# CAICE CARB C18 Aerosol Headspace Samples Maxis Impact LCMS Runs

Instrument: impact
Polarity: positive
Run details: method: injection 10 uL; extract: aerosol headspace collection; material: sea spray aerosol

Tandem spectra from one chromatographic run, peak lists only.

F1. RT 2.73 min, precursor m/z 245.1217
199.124		1.00
132.068		0.71
131.060		0.45
227.119		0.45
200.126		0.12
133.074		0.11
170.084		0.11
145.076		0.10
184.099		0.09
183.091		0.09
185.107		0.09
209.107		0.08
171.091		0.07
169.077		0.06
228.122		0.06
157.075		0.04
119.060		0.04
172.097		0.03
197.111		0.02
186.112		0.02
156.066		0.02
173.071		0.02

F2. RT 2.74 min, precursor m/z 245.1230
199.124		1.00
132.068		0.92
131.061		0.59
227.119		0.36
170.084		0.18
185.108		0.14
183.092		0.13
200.127		0.12
169.077		0.11
133.074		0.11
184.100		0.09
171.091		0.08
209.108		0.06
145.077		0.06
119.060		0.06
228.122		0.04
172.098		0.04
157.075		0.04
104.048		0.03
197.108		0.03
156.067		0.01
186.113		0.01

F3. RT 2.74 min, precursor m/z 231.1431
132.068		1.00
131.060		0.74
145.075		0.71
213.139		0.43
146.083		0.31
183.093		0.20
171.092		0.18
173.111		0.15
133.073		0.14
187.124		0.14
159.094		0.14
169.079		0.12
215.118		0.09
157.077		0.08
172.096		0.08
229.134		0.08
197.111		0.08
201.139		0.08
184.096		0.07
158.083		0.07
119.059		0.06
104.049		0.06

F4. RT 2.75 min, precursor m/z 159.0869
132.068		1.00
131.060		0.73
145.076		0.13
133.070		0.08
146.083		0.04
104.049		0.04
156.071		0.04
119.059		0.03
157.074		0.02
92.047		0.02
105.056		0.02
93.982		0.01
45.945		0.01
93.063		0.01
90.898		0.01
120.965		0.01
115.061		0.01
55.930		0.01
55.960		0.01
97.889		0.01
108.092		0.01

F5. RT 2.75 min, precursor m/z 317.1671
185.108		1.00
132.067		0.28
133.073		0.09
186.110		0.08
145.075		0.06
131.061		0.05
171.092		0.03
119.059		0.03
183.092		0.02
167.103		0.02
175.124		0.02
169.074		0.02
170.990		0.02
259.145		0.02
109.064		0.02
199.128		0.02
170.080		0.02
172.103		0.02
112.007		0.02
126.132		0.02
146.899		0.02
188.045		0.02

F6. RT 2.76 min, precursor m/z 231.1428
132.067		1.00
131.059		0.91
145.076		0.55
187.123		0.51
146.082		0.46
183.093		0.39
215.120		0.33
213.140		0.32
185.106		0.21
159.089		0.20
197.109		0.17
119.061		0.16
171.092		0.15
170.084		0.13
201.142		0.12
157.074		0.12
229.133		0.12
172.100		0.10
169.075		0.09
173.106		0.08
133.071		0.08
188.126		0.07

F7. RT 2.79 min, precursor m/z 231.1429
131.059		1.00
132.066		0.91
211.123		0.75
173.107		0.70
146.083		0.68
213.136		0.67
145.077		0.57
183.089		0.56
119.057		0.55
187.121		0.50
229.135		0.35
182.084		0.29
196.102		0.26
216.123		0.26
209.107		0.25
158.085		0.24
198.111		0.20
171.089		0.20
215.118		0.19
159.089		0.19
127.955		0.18
185.106		0.17

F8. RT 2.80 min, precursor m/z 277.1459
145.076		1.00
217.134		0.71
213.139		0.65
241.133		0.49
131.061		0.43
133.074		0.36
132.068		0.35
199.123		0.25
159.092		0.22
215.156		0.22
259.145		0.20
146.083		0.19
191.974		0.18
214.146		0.17
161.066		0.17
187.125		0.17
98.978		0.14
242.136		0.13
239.151		0.13
217.176		0.12
119.059		0.12
171.098		0.12

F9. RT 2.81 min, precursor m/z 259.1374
119.059		1.00
98.974		0.89
145.076		0.80
159.092		0.71
132.067		0.54
183.091		0.48
241.133		0.47
139.039		0.38
243.150		0.33
201.102		0.30
189.100		0.28
213.138		0.27
198.108		0.26
257.128		0.24
171.091		0.23
157.073		0.21
172.099		0.20
244.152		0.20
225.137		0.20
199.123		0.20
133.073		0.19
131.057		0.17

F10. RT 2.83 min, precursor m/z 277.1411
145.075		1.00
133.076		0.71
213.139		0.52
132.068		0.46
159.091		0.44
231.148		0.42
259.140		0.31
131.061		0.31
241.138		0.30
215.118		0.25
146.081		0.24
161.072		0.21
217.142		0.20
257.165		0.20
275.139		0.19
169.075		0.19
173.108		0.18
98.975		0.18
119.058		0.18
257.128		0.17
132.956		0.17
173.074		0.16

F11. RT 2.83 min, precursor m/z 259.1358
132.068		1.00
241.134		0.86
98.974		0.73
145.076		0.71
131.060		0.60
197.108		0.52
213.138		0.51
243.149		0.45
119.058		0.45
149.022		0.43
183.095		0.41
231.147		0.33
201.099		0.33
159.089		0.31
189.105		0.31
133.075		0.25
215.118		0.25
223.123		0.25
171.089		0.24
221.073		0.22
132.955		0.21
242.135		0.21

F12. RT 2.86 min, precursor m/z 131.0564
131.060		1.00
104.049		0.17
118.056		0.05
114.988		0.04
86.101		0.04
46.978		0.04
80.096		0.04
101.032		0.04
92.046		0.04
105.041		0.04
64.070		0.03
73.087		0.03
95.119		0.03
93.051		0.03
68.983		0.03

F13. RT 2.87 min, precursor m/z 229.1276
211.124		1.00
213.139		0.63
132.067		0.41
131.060		0.40
182.084		0.38
183.092		0.36
195.093		0.29
169.076		0.23
196.099		0.21
133.074		0.19
119.060		0.17
157.076		0.16
212.126		0.15
156.069		0.13
170.084		0.12
145.076		0.12
209.106		0.10
171.092		0.08
184.093		0.07
185.108		0.07
214.144		0.06
159.058		0.06

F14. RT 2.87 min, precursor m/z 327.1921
131.059		1.00
175.085		0.17
325.175		0.17
222.136		0.12
228.073		0.10
211.057		0.10
243.116		0.09
311.059		0.09
182.970		0.09
213.094		0.09
205.048		0.08
198.077		0.08
243.000		0.08
183.032		0.08
211.005		0.08
220.935		0.08
65.940		0.07
227.959		0.07
129.075		0.07
221.112		0.07
301.092		0.07
325.127		0.07

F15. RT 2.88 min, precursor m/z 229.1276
211.124		1.00
182.085		0.64
183.092		0.55
213.139		0.39
132.067		0.35
195.092		0.33
145.077		0.24
196.099		0.23
131.061		0.22
156.068		0.21
169.077		0.20
157.075		0.19
119.061		0.15
133.076		0.15
181.076		0.13
212.127		0.12
209.107		0.10
159.092		0.09
159.055		0.08
185.108		0.08
170.084		0.07
146.080		0.05

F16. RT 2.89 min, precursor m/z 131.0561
131.060		1.00
93.011		0.09
102.040		0.08
92.052		0.08
87.069		0.07
110.019		0.06
126.099		0.05

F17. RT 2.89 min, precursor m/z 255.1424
132.067		1.00
131.061		0.79
149.024		0.35
239.118		0.32
142.951		0.30
221.073		0.29
132.957		0.25
114.946		0.20
159.092		0.20
213.139		0.17
149.964		0.17
145.078		0.16
158.938		0.16
150.970		0.13
185.115		0.12
182.086		0.12
173.961		0.12
214.147		0.12
131.949		0.11
211.129		0.11
191.977		0.11
209.981		0.11

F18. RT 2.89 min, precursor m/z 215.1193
199.124		1.00
132.957		0.85
143.059		0.51
142.951		0.50
169.075		0.41
145.073		0.39
144.068		0.39
150.969		0.37
114.946		0.30
132.067		0.26
171.092		0.22
168.068		0.22
131.950		0.21
200.130		0.21
158.082		0.16
130.048		0.12
147.034		0.12
102.036		0.11
131.086		0.11
108.073		0.11
90.956		0.10
173.099		0.10

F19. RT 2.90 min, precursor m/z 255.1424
132.958		1.00
132.067		0.99
131.061		0.65
150.969		0.42
191.972		0.40
239.120		0.38
119.060		0.37
235.094		0.35
211.122		0.30
171.104		0.30
149.024		0.29
173.962		0.27
198.115		0.26
213.135		0.26
221.073		0.25
136.073		0.24
114.944		0.23
157.077		0.23
169.078		0.23
131.953		0.22
137.078		0.20
133.070		0.18

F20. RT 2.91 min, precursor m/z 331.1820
199.124		1.00
132.067		0.19
183.090		0.11
133.078		0.11
145.076		0.10
200.127		0.10
184.101		0.09
131.061		0.08
170.080		0.06
146.084		0.04
159.091		0.04
158.079		0.03
201.133		0.03
172.099		0.03
187.122		0.03
215.119		0.03
141.114		0.03
107.085		0.03
263.911		0.03
155.043		0.02
170.101		0.02
187.088		0.02

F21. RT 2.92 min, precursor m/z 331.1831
199.124		1.00
132.068		0.19
200.127		0.16
145.076		0.13
184.101		0.10
131.059		0.08
133.075		0.07
201.135		0.03
185.108		0.03
187.122		0.03
183.090		0.02
172.099		0.02
158.083		0.02
171.089		0.02
119.061		0.02
146.080		0.02
187.146		0.01
157.078		0.01
170.084		0.01
213.140		0.01

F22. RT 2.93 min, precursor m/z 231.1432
173.108		1.00
132.067		0.65
145.075		0.33
131.060		0.23
229.134		0.22
213.138		0.22
211.124		0.21
133.074		0.19
119.059		0.19
158.083		0.18
183.092		0.13
159.091		0.12
157.076		0.11
196.099		0.10
169.077		0.09
182.082		0.08
189.137		0.08
174.111		0.07
195.092		0.07
171.091		0.06
212.128		0.06
187.122		0.06

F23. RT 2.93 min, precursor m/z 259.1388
241.134		1.00
132.068		0.42
145.075		0.39
131.061		0.29
215.119		0.23
133.075		0.16
242.137		0.16
203.118		0.16
243.147		0.15
146.083		0.14
183.091		0.14
166.101		0.12
197.106		0.12
223.122		0.11
213.139		0.11
171.092		0.11
185.108		0.10
161.074		0.10
98.974		0.09
172.100		0.07
173.074		0.06
198.114		0.06

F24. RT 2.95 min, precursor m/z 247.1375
187.124		1.00
132.068		0.63
145.077		0.57
146.083		0.41
172.100		0.31
166.099		0.26
131.061		0.18
119.060		0.14
188.128		0.10
245.165		0.10
229.136		0.10
159.090		0.09
158.083		0.09
171.090		0.08
133.072		0.07
147.086		0.06
227.158		0.06
247.141		0.06
199.123		0.06
205.133		0.06
173.105		0.06
184.098		0.05

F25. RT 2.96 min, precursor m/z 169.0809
132.066		1.00
133.070		0.40
131.059		0.34
123.080		0.20
109.065		0.15
134.076		0.10
133.090		0.09
145.077		0.08
111.042		0.07
110.067		0.07
122.160		0.05
124.075		0.05
107.045		0.05
169.080		0.05
128.051		0.04
149.103		0.04
106.051		0.04
105.051		0.04
127.054		0.04
130.067		0.04
151.008		0.04
159.086		0.04

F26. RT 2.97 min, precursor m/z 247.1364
132.068		1.00
187.124		0.96
166.100		0.46
145.076		0.42
146.085		0.39
131.060		0.30
133.075		0.23
229.134		0.22
227.120		0.19
188.127		0.19
172.100		0.19
199.124		0.19
227.158		0.18
201.138		0.18
160.092		0.14
159.092		0.14
171.092		0.12
119.060		0.11
157.077		0.10
245.165		0.10
158.084		0.09
170.083		0.09

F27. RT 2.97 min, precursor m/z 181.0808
132.067		1.00
119.060		0.84
131.061		0.83
145.075		0.67
169.076		0.55
147.056		0.33
170.083		0.31
181.077		0.30
171.093		0.24
118.053		0.23
168.072		0.23
172.078		0.23
148.065		0.19
143.062		0.16
163.073		0.15
133.069		0.15
92.047		0.14
144.068		0.13
135.077		0.12
98.975		0.12
146.080		0.12
157.071		0.11

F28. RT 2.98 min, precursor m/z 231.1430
132.068		1.00
145.076		0.85
215.154		0.47
213.138		0.44
173.108		0.42
131.060		0.34
159.090		0.29
133.074		0.21
146.081		0.21
119.061		0.17
157.077		0.15
171.092		0.13
187.122		0.11
158.085		0.10
183.090		0.10
189.141		0.08
170.083		0.08
169.072		0.07
172.098		0.06
211.124		0.06
195.093		0.05
214.144		0.05

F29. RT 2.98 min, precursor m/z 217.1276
131.060		1.00
145.077		0.85
132.067		0.58
199.121		0.15
174.080		0.13
146.082		0.12
119.060		0.11
98.973		0.11
169.077		0.10
132.958		0.10
171.094		0.09
142.951		0.09
173.071		0.08
189.103		0.07
170.088		0.07
184.103		0.07
201.142		0.07
104.048		0.07
158.084		0.06
147.087		0.06
191.973		0.06
150.968		0.06

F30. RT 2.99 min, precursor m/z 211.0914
184.087		1.00
194.072		0.76
167.059		0.58
195.079		0.53
185.089		0.28
183.079		0.24
140.049		0.22
157.077		0.21
168.067		0.20
196.080		0.15
170.072		0.09
169.071		0.09
144.066		0.09
158.086		0.07
153.044		0.07
143.059		0.07
116.046		0.07
171.079		0.06
129.043		0.05
118.065		0.04
155.063		0.04
186.099		0.04

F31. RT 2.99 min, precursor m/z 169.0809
132.065		1.00
131.060		0.69
133.070		0.63
134.074		0.26
123.084		0.25
119.056		0.19
145.075		0.17
104.046		0.15
109.062		0.14
151.049		0.09
156.072		0.09
144.067		0.08
111.976		0.08
155.030		0.08
111.012		0.07
120.093		0.07
157.079		0.07
92.041		0.07
127.068		0.07
104.933		0.07
93.076		0.07
119.076		0.07

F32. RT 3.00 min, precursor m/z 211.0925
184.088		1.00
194.072		0.62
195.078		0.52
167.060		0.44
183.079		0.17
185.091		0.12
157.077		0.11
140.050		0.09
168.067		0.09
171.079		0.09
196.079		0.08
153.045		0.07
143.060		0.06
170.071		0.06
182.073		0.05
132.069		0.04
144.064		0.03
193.063		0.03
169.069		0.03
102.033		0.03
158.080		0.03
131.063		0.03

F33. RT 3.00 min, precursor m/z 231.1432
132.067		1.00
145.076		0.81
213.138		0.44
131.059		0.41
173.108		0.38
146.082		0.37
157.075		0.22
215.154		0.22
133.072		0.20
183.091		0.17
171.091		0.12
187.123		0.12
158.083		0.12
197.108		0.12
189.139		0.11
159.090		0.10
198.115		0.09
185.108		0.09
156.066		0.09
172.099		0.08
215.119		0.08
131.079		0.08

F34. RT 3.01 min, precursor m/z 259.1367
132.068		1.00
131.061		0.85
243.149		0.63
241.134		0.52
187.121		0.45
159.090		0.43
145.076		0.43
98.973		0.39
133.074		0.37
201.105		0.22
171.091		0.20
185.111		0.17
166.098		0.17
211.124		0.16
213.137		0.16
239.117		0.16
257.132		0.14
158.083		0.14
119.058		0.14
223.122		0.13
109.065		0.13
225.144		0.11

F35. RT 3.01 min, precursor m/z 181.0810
132.068		1.00
145.077		0.56
169.074		0.49
131.059		0.44
119.061		0.39
170.087		0.29
171.093		0.25
157.077		0.24
156.066		0.21
144.065		0.17
143.061		0.16
123.088		0.16
159.091		0.15
173.110		0.14
148.062		0.12
91.036		0.11
102.059		0.11
115.053		0.10
155.064		0.10
156.096		0.10
172.086		0.10
164.067		0.10

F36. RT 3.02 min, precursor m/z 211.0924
184.087		1.00
194.071		0.69
167.061		0.52
195.078		0.33
183.082		0.20
185.089		0.18
157.077		0.15
170.072		0.11
140.049		0.09
168.066		0.09
143.061		0.09
196.080		0.08
182.077		0.07
144.069		0.06
193.063		0.05
145.074		0.04
153.047		0.04
141.047		0.04
130.066		0.04
156.070		0.04
115.052		0.03
169.075		0.03

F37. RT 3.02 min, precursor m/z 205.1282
131.060		1.00
149.071		0.28
132.064		0.15
104.048		0.10
145.074		0.08
159.090		0.04
146.085		0.04
187.123		0.04
119.061		0.03
105.053		0.03
150.074		0.02
109.064		0.02
172.102		0.02
118.047		0.02
169.082		0.02
185.104		0.02
55.966		0.01
148.080		0.01
64.999		0.01
129.047		0.01
157.071		0.01
127.964		0.01

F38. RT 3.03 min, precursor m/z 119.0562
119.059		1.00
92.045		0.15
90.030		0.11
93.041		0.10
90.043		0.09
117.045		0.07

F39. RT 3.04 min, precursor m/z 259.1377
132.068		1.00
241.135		0.62
131.060		0.50
199.124		0.39
133.074		0.15
213.139		0.13
145.076		0.09
119.060		0.08
242.138		0.08
187.123		0.08
170.084		0.06
171.092		0.06
213.103		0.05
200.127		0.05
185.109		0.04
184.099		0.03
134.077		0.03
183.093		0.03
223.124		0.03
197.111		0.03
169.077		0.03
243.147		0.03

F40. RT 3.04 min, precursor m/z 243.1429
145.076		1.00
173.107		0.44
201.141		0.10
132.067		0.10
172.098		0.09
146.079		0.08
185.106		0.07
157.077		0.06
174.110		0.05
158.083		0.04
131.060		0.03
159.091		0.03
171.091		0.03
186.116		0.03
98.975		0.02
133.073		0.02
227.154		0.02
199.122		0.02
202.142		0.02
197.107		0.02
119.062		0.02
170.082		0.02

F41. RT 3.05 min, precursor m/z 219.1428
132.067		1.00
201.139		0.76
131.061		0.36
172.100		0.23
173.107		0.17
157.074		0.16
133.071		0.15
145.080		0.13
158.084		0.13
98.975		0.13
159.091		0.11
217.132		0.10
202.141		0.09
174.111		0.09
171.093		0.08
104.049		0.08
144.064		0.07
187.123		0.06
104.069		0.05
97.062		0.05
122.008		0.05
147.095		0.05

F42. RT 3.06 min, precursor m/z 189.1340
145.077		1.00
146.084		0.52
147.088		0.05
119.059		0.04
131.059		0.02
132.068		0.02
118.052		0.01
159.092		0.01

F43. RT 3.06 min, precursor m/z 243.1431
145.076		1.00
173.108		0.40
132.068		0.09
146.080		0.07
185.107		0.07
172.101		0.06
174.107		0.04
201.139		0.04
158.083		0.04
157.078		0.04
171.091		0.03
131.060		0.02
197.109		0.02
186.117		0.02
119.061		0.02
227.153		0.02
147.082		0.02
183.090		0.02
133.075		0.02
225.134		0.02
189.061		0.01
199.124		0.01

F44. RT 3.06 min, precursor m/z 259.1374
132.068		1.00
241.134		0.74
131.060		0.68
199.124		0.30
145.075		0.23
213.139		0.17
119.058		0.15
133.074		0.14
242.138		0.12
172.100		0.10
243.150		0.09
183.091		0.09
184.097		0.08
146.084		0.08
201.138		0.08
185.107		0.07
257.166		0.07
173.109		0.07
171.091		0.06
123.080		0.06
170.085		0.06
98.973		0.06

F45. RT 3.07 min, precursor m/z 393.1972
191.068		1.00
209.117		0.76
391.186		0.68
205.122		0.25
135.079		0.23
209.081		0.22
145.018		0.16
164.061		0.16
203.122		0.16
199.138		0.15
134.050		0.15
182.078		0.15
199.097		0.15
183.088		0.15
355.207		0.15
156.076		0.14
204.140		0.14
225.071		0.14
249.084		0.14
235.054		0.14
283.148		0.14
169.038		0.14

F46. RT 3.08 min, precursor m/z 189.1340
145.077		1.00
146.083		0.46
133.076		0.38
132.068		0.20
147.087		0.05
131.060		0.04
134.080		0.04
119.060		0.03
159.091		0.02
92.049		0.01
118.054		0.01

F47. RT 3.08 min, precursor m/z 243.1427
145.076		1.00
173.108		0.32
132.068		0.22
133.071		0.13
172.099		0.12
146.081		0.10
201.139		0.08
131.057		0.08
227.154		0.08
98.974		0.07
185.105		0.07
159.092		0.07
241.149		0.07
187.124		0.07
119.060		0.06
197.106		0.05
229.133		0.05
171.090		0.04
157.077		0.04
211.113		0.04
109.095		0.04
223.100		0.04

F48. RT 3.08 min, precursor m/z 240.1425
132.067		1.00
145.076		0.36
131.060		0.30
173.107		0.12
133.071		0.10
172.099		0.07
186.110		0.07
98.974		0.07
104.047		0.07
199.122		0.05
183.091		0.05
171.089		0.04
201.141		0.04
187.125		0.04
225.142		0.04
119.058		0.03
211.120		0.03
170.081		0.03
185.108		0.03
195.105		0.03
153.075		0.03
145.114		0.03

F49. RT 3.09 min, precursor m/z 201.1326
145.076		1.00
132.068		0.28
98.974		0.21
123.081		0.21
146.081		0.19
185.074		0.14
157.072		0.14
185.110		0.13
170.076		0.12
183.088		0.10
158.080		0.10
133.071		0.10
171.097		0.09
185.047		0.09
97.064		0.09
132.952		0.09
141.027		0.09
115.069		0.09
169.076		0.09
172.089		0.09
100.965		0.08
109.064		0.08

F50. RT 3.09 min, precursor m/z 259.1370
145.076		1.00
201.139		0.68
146.082		0.32
132.067		0.23
171.091		0.12
241.134		0.11
186.115		0.10
133.074		0.09
131.059		0.09
98.974		0.07
202.142		0.06
199.124		0.06
243.150		0.06
213.139		0.06
183.092		0.05
239.120		0.04
184.096		0.03
185.109		0.03
144.065		0.03
197.108		0.03
189.140		0.03
159.056		0.03

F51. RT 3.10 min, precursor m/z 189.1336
145.076		1.00
133.075		0.91
146.082		0.45
132.068		0.43
131.059		0.15
134.079		0.11
119.059		0.06
159.089		0.06
92.047		0.05
147.086		0.03
155.072		0.02
118.052		0.02
173.106		0.02
153.089		0.02
84.939		0.02
161.072		0.02
157.075		0.02
93.055		0.02
171.089		0.01
187.125		0.01
143.066		0.01
95.074		0.01

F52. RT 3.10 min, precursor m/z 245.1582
145.076		1.00
146.083		0.73
187.124		0.54
201.139		0.29
132.067		0.28
131.059		0.18
227.154		0.13
229.133		0.13
159.092		0.13
119.059		0.12
203.155		0.11
185.106		0.10
229.172		0.08
172.099		0.08
147.089		0.08
243.149		0.06
171.092		0.05
225.139		0.05
158.084		0.05
160.094		0.05
173.108		0.04
199.123		0.04

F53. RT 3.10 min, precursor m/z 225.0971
207.092		1.00
206.084		0.36
208.095		0.13
179.075		0.05
180.081		0.02
209.095		0.02
205.076		0.02
153.075		0.02
119.061		0.02
129.042		0.01
197.109		0.01
131.063		0.01

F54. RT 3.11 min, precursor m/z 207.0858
171.092		1.00
156.067		0.65
207.088		0.55
132.068		0.47
131.059		0.41
145.076		0.35
158.079		0.22
170.080		0.20
104.046		0.17
157.072		0.16
205.073		0.15
90.939		0.14
170.032		0.14
63.070		0.14
130.067		0.13
120.065		0.13
121.013		0.13
159.091		0.12
163.016		0.12
147.041		0.12
169.076		0.12
173.109		0.12

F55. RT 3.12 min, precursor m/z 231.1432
132.068		1.00
145.076		0.60
215.155		0.58
213.139		0.35
131.060		0.25
146.081		0.17
133.074		0.15
159.091		0.14
175.124		0.11
171.093		0.11
119.060		0.09
157.076		0.09
214.143		0.07
183.091		0.07
216.157		0.06
156.069		0.06
185.108		0.06
173.108		0.06
198.115		0.05
169.075		0.05
172.099		0.05
184.100		0.05

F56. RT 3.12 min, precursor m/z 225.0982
207.092		1.00
206.083		0.42
208.096		0.23
132.068		0.10
180.082		0.08
196.101		0.04
146.025		0.03
205.077		0.03
211.125		0.03
117.070		0.03
130.049		0.03
203.822		0.03
119.061		0.03
145.072		0.03
171.029		0.03
160.031		0.03
177.102		0.03
120.046		0.03
163.020		0.03
129.070		0.03
185.930		0.03
151.052		0.02

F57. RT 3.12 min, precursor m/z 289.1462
201.103		1.00
132.067		0.63
131.060		0.34
229.134		0.28
202.106		0.18
171.091		0.18
133.073		0.16
145.074		0.16
253.136		0.11
146.080		0.10
173.106		0.09
247.143		0.09
199.124		0.08
172.097		0.08
198.110		0.08
211.122		0.08
271.143		0.07
269.159		0.07
200.122		0.07
169.079		0.07
189.108		0.06
159.094		0.06

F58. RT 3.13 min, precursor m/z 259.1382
132.068		1.00
241.135		0.79
213.139		0.51
145.076		0.50
133.074		0.27
131.060		0.22
242.136		0.13
223.123		0.11
214.141		0.10
146.081		0.09
98.975		0.07
199.124		0.06
109.063		0.04
157.075		0.04
183.090		0.04
243.146		0.03
134.079		0.03
186.114		0.03
169.077		0.02
171.091		0.02
170.086		0.02
184.098		0.02

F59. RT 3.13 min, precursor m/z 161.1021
145.075		1.00
132.067		0.83
131.059		0.52
146.082		0.47
161.105		0.31
133.069		0.17
119.060		0.15
118.051		0.09
157.073		0.08
158.085		0.08
143.064		0.07
144.070		0.07
153.873		0.07
105.053		0.06
112.010		0.06
98.971		0.06
117.051		0.06
89.038		0.06
147.043		0.05
124.039		0.05
137.908		0.05
118.023		0.05

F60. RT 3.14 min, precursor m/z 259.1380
132.069		1.00
241.135		0.46
145.076		0.46
213.140		0.40
131.060		0.30
133.074		0.25
223.124		0.07
242.138		0.06
214.141		0.06
109.064		0.05
146.081		0.05
199.125		0.05
157.076		0.04
184.099		0.03
169.076		0.03
183.092		0.03
171.092		0.03
119.061		0.02
158.085		0.02
185.106		0.02
134.076		0.02
197.108		0.02

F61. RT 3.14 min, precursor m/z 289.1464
201.102		1.00
229.134		0.52
132.068		0.44
131.060		0.39
171.095		0.27
199.124		0.21
145.076		0.18
133.073		0.17
189.100		0.15
183.093		0.15
119.058		0.14
211.123		0.14
159.089		0.11
172.097		0.11
202.106		0.10
247.151		0.08
146.082		0.08
173.111		0.08
137.060		0.08
195.089		0.08
230.134		0.07
271.179		0.07

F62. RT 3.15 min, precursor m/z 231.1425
132.068		1.00
109.063		0.63
145.077		0.61
215.155		0.59
131.059		0.42
155.070		0.35
213.139		0.29
212.125		0.27
197.104		0.25
133.073		0.23
157.077		0.22
172.097		0.20
216.157		0.17
158.085		0.17
146.081		0.16
229.134		0.15
196.090		0.15
156.071		0.15
183.092		0.15
159.093		0.15
175.088		0.15
229.152		0.13

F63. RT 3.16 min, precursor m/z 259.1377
132.068		1.00
241.134		0.48
145.077		0.48
213.140		0.35
131.060		0.27
133.075		0.25
214.144		0.08
242.134		0.08
146.080		0.08
223.124		0.07
109.063		0.05
172.098		0.05
157.075		0.05
243.150		0.04
197.107		0.04
257.164		0.04
98.973		0.04
159.093		0.03
199.123		0.03
183.093		0.03
119.061		0.03
171.093		0.03
